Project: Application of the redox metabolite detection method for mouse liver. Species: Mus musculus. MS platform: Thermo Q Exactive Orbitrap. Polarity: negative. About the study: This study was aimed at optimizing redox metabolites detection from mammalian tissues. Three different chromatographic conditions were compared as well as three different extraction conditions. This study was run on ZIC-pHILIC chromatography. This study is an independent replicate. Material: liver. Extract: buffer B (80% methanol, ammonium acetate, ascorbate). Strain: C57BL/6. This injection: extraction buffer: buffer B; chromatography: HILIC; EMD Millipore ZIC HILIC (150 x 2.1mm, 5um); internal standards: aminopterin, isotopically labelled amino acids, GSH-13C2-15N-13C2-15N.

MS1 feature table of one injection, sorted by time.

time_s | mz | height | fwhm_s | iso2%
1174 | 269.249 | 3.7e4 | 10 | -
1174 | 384.876 | 3.5e4 | 3 | -
1175 | 362.993 | 7.1e4 | 3 | -
1175 | 275.013 | 6.8e4 | 3 | -
1175 | 396.961 | 4.2e4 | 3 | -
1175 | 257.982 | 2.2e4 | 3 | -
1175 | 114.020 | 2.1e4 | 20 | -
1175 | 93.019 | 2.1e4 | 8 | -
1175 | 308.883 | 1.9e4 | 15 | -
1177 | 417.856 | 6.2e4 | 33 | -
1177 | 200.958 | 6.0e4 | 71 | -
1177 | 338.885 | 2.9e4 | 4 | -
1177 | 378.875 | 2.0e4 | 17 | -
1177 | 530.816 | 1.9e4 | 5 | -
1178 | 352.895 | 2.9e4 | 35 | -
1178 | 450.842 | 6.6e4 | 6 | -
1178 | 523.820 | 3.9e4 | 26 | -
1178 | 96.988 | 3.5e4 | 48 | -
1178 | 335.900 | 2.8e4 | 30 | -
1178 | 685.779 | 2.8e4 | 20 | -
1178 | 403.875 | 2.8e4 | 14 | -
1178 | 355.879 | 2.7e4 | 5 | -
1178 | 277.925 | 2.2e4 | 8 | -
1178 | 924.678 | 2.0e4 | 18 | -
1178 | 515.830 | 1.8e4 | 5 | -
1179 | 662.772 | 2.2e4 | 18 | -
1180 | 386.881 | 2.9e4 | 15 | -
1180 | 371.871 | 2.8e4 | 3 | -
1180 | 348.388 | 2.6e4 | 27 | -
1180 | 389.872 | 2.4e4 | 15 | -
1180 | 373.885 | 2.0e4 | 9 | -
1180 | 92.025 | 1.9e4 | 47 | -
1180 | 125.061 | 1.8e4 | 23 | -
1181 | 439.863 | 1.9e4 | 15 | -
1181 | 718.765 | 6.3e4 | 29 | -
1181 | 478.858 | 4.9e4 | 18 | -
1181 | 182.010 | 2.7e4 | 12 | -
1181 | 358.881 | 2.1e4 | 38 | -
1181 | 495.835 | 1.8e4 | 8 | -
1183 | 364.991 | 1.3e5 | 3 | -
1183 | 364.874 | 1.0e5 | 33 | -
1183 | 306.986 | 1.0e5 | 3 | -
1183 | 156.943 | 9.8e4 | 35 | -
1183 | 124.007 | 6.5e4 | 6 | -
1183 | 416.948 | 5.4e4 | 4 | -
1183 | 257.982 | 5.3e4 | 3 | -
1183 | 503.055 | 5.0e4 | 3 | -
1183 | 470.838 | 2.8e4 | 14 | -
1183 | 191.020 | 2.6e4 | 6 | -
1183 | 173.082 | 2.6e4 | 14 | -
1183 | 286.922 | 2.3e4 | 21 | -
1183 | 238.128 | 1.9e4 | 6 | -
1183 | 133.066 | 1.8e4 | 12 | -
1184 | 412.886 | 3.5e4 | 35 | -
1184 | 824.730 | 9.8e4 | 29 | -
1184 | 246.942 | 3.1e4 | 8 | -
1184 | 409.868 | 3.1e4 | 12 | -
1184 | 629.787 | 2.9e4 | 17 | -
1184 | 609.790 | 2.8e4 | 24 | -
1184 | 488.829 | 2.8e4 | 16 | -
1184 | 168.013 | 2.7e4 | 32 | -
1184 | 117.056 | 2.6e4 | 29 | -
1184 | 424.853 | 2.1e4 | 5 | -
1184 | 108.046 | 2.1e4 | 6 | -
1184 | 346.915 | 1.9e4 | 30 | -
1184 | 682.771 | 1.8e4 | 21 | -
1184 | 448.837 | 1.8e4 | 20 | -
1184 | 228.205 | 1.8e4 | 15 | -
1186 | 344.878 | 1.0e5 | 37 | -
1186 | 166.958 | 6.7e4 | 44 | -
1186 | 559.816 | 3.5e4 | 17 | -
1186 | 606.780 | 3.0e4 | 30 | -
1186 | 438.866 | 2.6e4 | 33 | -
1186 | 401.370 | 2.2e4 | 15 | -
1186 | 93.019 | 2.2e4 | 14 | -
1186 | 199.098 | 2.1e4 | 8 | -
1186 | 140.966 | 2.1e4 | 21 | -
1186 | 520.812 | 1.8e4 | 11 | -
1186 | 512.846 | 1.8e4 | 8 | -
1187 | 371.871 | 2.2e4 | 9 | -
1187 | 372.894 | 5.4e4 | 35 | -
1187 | 632.795 | 4.0e4 | 19 | -
1187 | 453.851 | 3.9e4 | 8 | -
1187 | 652.792 | 3.2e4 | 27 | -
1187 | 503.824 | 3.1e4 | 24 | -
1187 | 576.803 | 3.0e4 | 23 | -
1187 | 665.781 | 2.9e4 | 21 | -
1187 | 518.850 | 2.4e4 | 5 | -
1187 | 183.103 | 2.1e4 | 18 | -
1187 | 579.812 | 2.0e4 | 3 | -
1187 | 524.830 | 1.8e4 | 35 | -
1187 | 482.825 | 1.8e4 | 8 | -
1189 | 266.929 | 7.6e4 | 51 | -
1189 | 930.694 | 4.5e4 | 24 | -
1189 | 303.903 | 2.6e4 | 9 | -
1189 | 130.051 | 1.9e4 | 23 | -
1189 | 149.010 | 1.9e4 | 59 | -
1190 | 540.807 | 2.2e4 | 7 | -
1190 | 80.012 | 3.8e4 | 44 | -
1190 | 556.807 | 3.7e4 | 7 | -
1190 | 356.885 | 3.5e4 | 30 | -
1190 | 514.826 | 2.8e4 | 3 | -
1190 | 336.889 | 2.4e4 | 9 | -
1190 | 594.794 | 1.9e4 | 21 | -
1190 | 299.044 | 1.9e4 | 17 | -
1191 | 275.013 | 3.0e4 | 5 | -
1192 | 397.860 | 8.0e4 | 34 | -
1192 | 362.994 | 3.9e4 | 3 | -
1192 | 364.991 | 3.1e4 | 8 | -
1192 | 350.893 | 2.4e4 | 5 | -
1192 | 107.050 | 2.2e4 | 47 | -
1192 | 368.385 | 2.0e4 | 7 | -
1192 | 124.007 | 2.0e4 | 12 | -
1193 | 144.976 | 9.5e4 | 59 | -
1193 | 291.895 | 8.4e4 | 43 | -
1193 | 306.922 | 7.2e4 | 45 | -
1193 | 134.986 | 4.6e4 | 136 | -
1193 | 312.172 | 2.3e4 | 5 | -
1193 | 558.802 | 2.2e4 | 5 | -
1193 | 567.803 | 2.1e4 | 7 | -
1193 | 452.837 | 2.1e4 | 8 | -
1195 | 406.882 | 2.8e4 | 42 | -
1195 | 272.922 | 2.6e4 | 35 | -
1195 | 93.019 | 2.4e4 | 12 | -
1195 | 670.759 | 2.1e4 | 6 | -
1196 | 101.981 | 3.3e4 | 48 | -
1196 | 840.706 | 2.8e4 | 12 | -
1196 | 86.025 | 2.0e4 | 54 | -
1197 | 640.782 | 2.2e4 | 29 | -
1198 | 408.855 | 5.3e4 | 22 | -
1198 | 355.873 | 4.7e4 | 12 | -
1198 | 375.869 | 4.4e4 | 12 | -
1198 | 372.861 | 3.2e4 | 14 | -
1198 | 405.847 | 2.9e4 | 9 | -
1198 | 734.738 | 1.9e4 | 8 | -
1198 | 294.911 | 1.9e4 | 22 | -
1198 | 425.844 | 1.8e4 | 17 | -
1199 | 628.773 | 4.8e4 | 12 | -
1199 | 116.929 | 8.3e4 | 133 | -
1199 | 522.806 | 6.4e4 | 14 | -
1199 | 362.993 | 3.3e4 | 5 | -
1199 | 352.865 | 3.1e4 | 8 | -
1199 | 221.182 | 2.2e4 | 9 | -
1199 | 411.862 | 2.1e4 | 3 | -
1199 | 458.829 | 1.8e4 | 20 | -
1201 | 96.978 | 4.9e4 | 39 | -
1201 | 562.800 | 4.7e4 | 15 | -
1201 | 312.876 | 2.2e4 | 9 | -
1201 | 516.789 | 2.2e4 | 9 | -
1201 | 130.087 | 2.2e4 | 54 | -
1201 | 469.825 | 2.1e4 | 3 | -
1201 | 422.857 | 2.1e4 | 12 | -
1201 | 114.020 | 1.8e4 | 11 | -
1202 | 456.835 | 9.0e4 | 14 | -
1202 | 322.896 | 2.9e4 | 9 | -
1202 | 578.774 | 2.4e4 | 11 | -
1202 | 644.747 | 2.2e4 | 8 | -
1202 | 123.009 | 2.0e4 | 20 | -
1202 | 139.015 | 1.8e4 | 26 | -
1203 | 450.817 | 2.4e4 | 14 | -
1204 | 410.825 | 4.0e4 | 11 | -
1204 | 344.853 | 3.9e4 | 14 | -
1204 | 176.942 | 2.4e4 | 9 | -
1204 | 199.134 | 1.8e4 | 8 | -
1205 | 432.816 | 9.5e4 | 11 | -
1205 | 472.809 | 5.5e4 | 10 | -
1205 | 554.755 | 4.0e4 | 9 | -
1205 | 424.830 | 3.5e4 | 3 | -
1205 | 594.748 | 2.3e4 | 8 | -
1205 | 141.056 | 2.1e4 | 17 | -
1205 | 191.020 | 1.9e4 | 20 | -
1207 | 366.845 | 1.1e5 | 14 | -
1207 | 488.783 | 4.5e4 | 11 | -
1207 | 206.911 | 3.7e4 | 18 | -
1207 | 538.780 | 3.3e4 | 12 | -
1207 | 126.020 | 1.9e4 | 48 | -
1208 | 426.799 | 2.4e4 | 12 | -
1208 | 282.903 | 3.9e4 | 15 | -
1208 | 250.919 | 2.3e4 | 13 | -
1208 | 404.842 | 2.3e4 | 11 | -
1208 | 332.867 | 2.2e4 | 5 | -
1208 | 368.842 | 2.0e4 | 12 | -
1210 | 238.889 | 4.6e4 | 20 | -
1210 | 195.051 | 1.1e5 | 6 | -
1210 | 448.790 | 8.5e4 | 12 | -
1210 | 178.934 | 8.2e4 | 15 | -
1210 | 306.985 | 7.2e4 | 5 | -
1210 | 257.982 | 5.9e4 | 4 | -
1210 | 124.007 | 5.7e4 | 6 | -
1210 | 179.056 | 4.2e4 | 6 | -
1210 | 262.878 | 3.8e4 | 21 | -
1210 | 432.921 | 3.6e4 | 5 | -
1210 | 328.850 | 2.7e4 | 8 | -
1210 | 198.954 | 2.7e4 | 29 | -
1210 | 140.035 | 2.5e4 | 23 | -
1210 | 278.881 | 2.5e4 | 6 | -
1210 | 570.729 | 2.4e4 | 13 | -
1210 | 182.010 | 2.4e4 | 20 | -
1210 | 107.050 | 2.3e4 | 45 | -
1210 | 163.113 | 2.1e4 | 6 | -
